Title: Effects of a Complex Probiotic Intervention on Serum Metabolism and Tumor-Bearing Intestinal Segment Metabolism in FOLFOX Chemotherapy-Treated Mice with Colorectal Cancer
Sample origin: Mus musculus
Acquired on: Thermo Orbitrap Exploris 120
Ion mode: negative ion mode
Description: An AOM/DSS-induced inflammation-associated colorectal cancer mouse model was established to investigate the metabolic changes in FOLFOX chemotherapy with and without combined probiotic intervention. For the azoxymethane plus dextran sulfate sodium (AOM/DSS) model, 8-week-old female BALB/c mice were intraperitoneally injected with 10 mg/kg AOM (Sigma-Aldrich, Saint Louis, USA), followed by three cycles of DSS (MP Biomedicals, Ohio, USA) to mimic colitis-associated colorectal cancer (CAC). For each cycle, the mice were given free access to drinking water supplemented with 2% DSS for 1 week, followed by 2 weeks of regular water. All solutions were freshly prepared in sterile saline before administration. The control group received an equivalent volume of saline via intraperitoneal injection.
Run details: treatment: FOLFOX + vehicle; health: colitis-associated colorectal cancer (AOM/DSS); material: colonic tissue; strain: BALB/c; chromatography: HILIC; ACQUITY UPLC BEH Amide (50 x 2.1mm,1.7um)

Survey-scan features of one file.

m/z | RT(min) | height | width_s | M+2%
315.864 | 3.99 | 1.8e5 | 5 | -
283.255 | 3.99 | 6.4e4 | 59 | -
79.957 | 4.01 | 9.3e5 | 3 | -
867.860 | 4.01 | 9.0e5 | 2 | -
982.854 | 4.01 | 7.9e5 | 2 | -
1097.847 | 4.01 | 6.7e5 | 3 | -
156.926 | 4.01 | 6.1e5 | 4 | -
176.933 | 4.01 | 4.8e5 | 6 | -
505.853 | 4.01 | 4.7e5 | 3 | -
916.844 | 4.01 | 4.7e5 | 3 | -
175.936 | 4.01 | 4.3e5 | 6 | -
620.847 | 4.01 | 3.9e5 | 3 | -
965.827 | 4.01 | 3.8e5 | 3 | -
850.834 | 4.01 | 3.6e5 | 2 | -
1032.835 | 4.01 | 3.6e5 | 2 | -
198.927 | 4.01 | 3.5e5 | 4 | -
390.859 | 4.01 | 2.7e5 | 4 | -
178.912 | 4.01 | 2.1e5 | 4 | -
407.887 | 4.01 | 1.8e5 | 3 | -
1116.220 | 4.01 | 1.8e5 | 4 | -
197.921 | 4.01 | 1.8e5 | 4 | -
238.879 | 4.01 | 1.7e5 | 7 | -
934.870 | 4.01 | 1.7e5 | 2 | -
312.880 | 4.01 | 1.7e5 | 4 | -
919.324 | 4.01 | 1.2e5 | 3 | -
100.960 | 4.01 | 7.3e4 | 4 | -
437.289 | 4.01 | 6.5e4 | 62 | -
198.918 | 4.02 | 4.4e5 | 4 | -
735.841 | 4.02 | 3.6e5 | 3 | -
276.875 | 4.02 | 3.3e5 | 4 | -
138.970 | 4.02 | 1.4e5 | 6 | -
256.889 | 4.02 | 1.4e5 | 4 | -
871.337 | 4.02 | 1.3e5 | 3 | -
1043.828 | 4.02 | 1.2e5 | 3 | -
1035.314 | 4.02 | 9.8e4 | 3 | -
661.089 | 4.02 | 9.3e4 | 3 | -
237.882 | 4.02 | 9.3e4 | 4 | -
356.887 | 4.02 | 9.0e4 | 5 | -
507.850 | 4.02 | 8.0e4 | 3 | -
255.892 | 4.02 | 7.4e4 | 4 | -
293.893 | 4.02 | 7.0e4 | 3 | -
330.850 | 4.03 | 5.8e5 | 5 | -
412.842 | 4.03 | 5.3e5 | 4 | -
179.882 | 4.03 | 3.3e5 | 5 | -
316.859 | 4.03 | 3.1e5 | 5 | -
194.999 | 4.03 | 2.4e5 | 4 | -
276.841 | 4.03 | 1.8e5 | 4 | -
260.838 | 4.03 | 1.5e5 | 4 | -
196.911 | 4.03 | 1.4e5 | 4 | -
332.835 | 4.03 | 1.2e5 | 4 | -
374.842 | 4.03 | 1.1e5 | 4 | -
436.808 | 4.03 | 1.1e5 | 5 | -
434.825 | 4.04 | 9.0e5 | 3 | -
450.797 | 4.04 | 8.4e5 | 3 | -
330.840 | 4.04 | 8.0e5 | 5 | -
434.811 | 4.04 | 4.1e5 | 3 | -
570.744 | 4.04 | 3.7e5 | 4 | -
354.827 | 4.04 | 3.1e5 | 4 | -
428.817 | 4.04 | 3.0e5 | 4 | -
234.879 | 4.04 | 2.4e5 | 6 | -
606.072 | 4.04 | 2.3e5 | 3 | -
466.772 | 4.04 | 2.0e5 | 4 | -
368.805 | 4.04 | 1.9e5 | 6 | -
220.938 | 4.04 | 1.8e5 | 4 | -
217.908 | 4.04 | 1.8e5 | 5 | -
218.913 | 4.04 | 1.5e5 | 6 | -
396.824 | 4.04 | 1.4e5 | 3 | -
332.846 | 4.04 | 1.2e5 | 4 | -
414.837 | 4.04 | 1.2e5 | 5 | -
261.834 | 4.04 | 1.1e5 | 4 | -
125.900 | 4.04 | 1.1e5 | 201 | -
430.811 | 4.04 | 1.0e5 | 5 | -
196.885 | 4.06 | 7.8e5 | 4 | -
576.755 | 4.06 | 5.1e5 | 3 | -
488.754 | 4.06 | 3.7e5 | 3 | -
474.776 | 4.06 | 3.7e5 | 3 | -
608.703 | 4.06 | 2.7e5 | 3 | -
178.950 | 4.06 | 2.4e5 | 7 | -
123.902 | 4.06 | 2.2e5 | 96 | -
276.917 | 4.06 | 1.4e5 | 3 | -
490.751 | 4.06 | 1.3e5 | 5 | -
197.884 | 4.06 | 1.1e5 | 5 | -
272.919 | 4.06 | 7.1e4 | 6 | -
238.890 | 4.07 | 5.6e5 | 4 | -
218.943 | 4.07 | 3.8e5 | 3 | -
288.986 | 4.07 | 3.6e5 | 3 | -
178.963 | 4.07 | 3.6e5 | 6 | -
118.942 | 4.07 | 3.5e5 | 5 | -
260.872 | 4.07 | 3.4e5 | 4 | -
358.838 | 4.07 | 3.0e5 | 3 | -
253.913 | 4.07 | 2.3e5 | 3 | -
254.864 | 4.07 | 2.3e5 | 4 | -
374.813 | 4.07 | 2.2e5 | 3 | -
444.021 | 4.07 | 1.6e5 | 4 | -
288.887 | 4.07 | 1.6e5 | 2 | -
208.952 | 4.07 | 1.6e5 | 2 | -
350.882 | 4.07 | 1.3e5 | 3 | -
328.885 | 4.07 | 1.3e5 | 4 | -
254.948 | 4.07 | 9.2e4 | 6 | -
391.926 | 4.07 | 8.9e4 | 4 | -
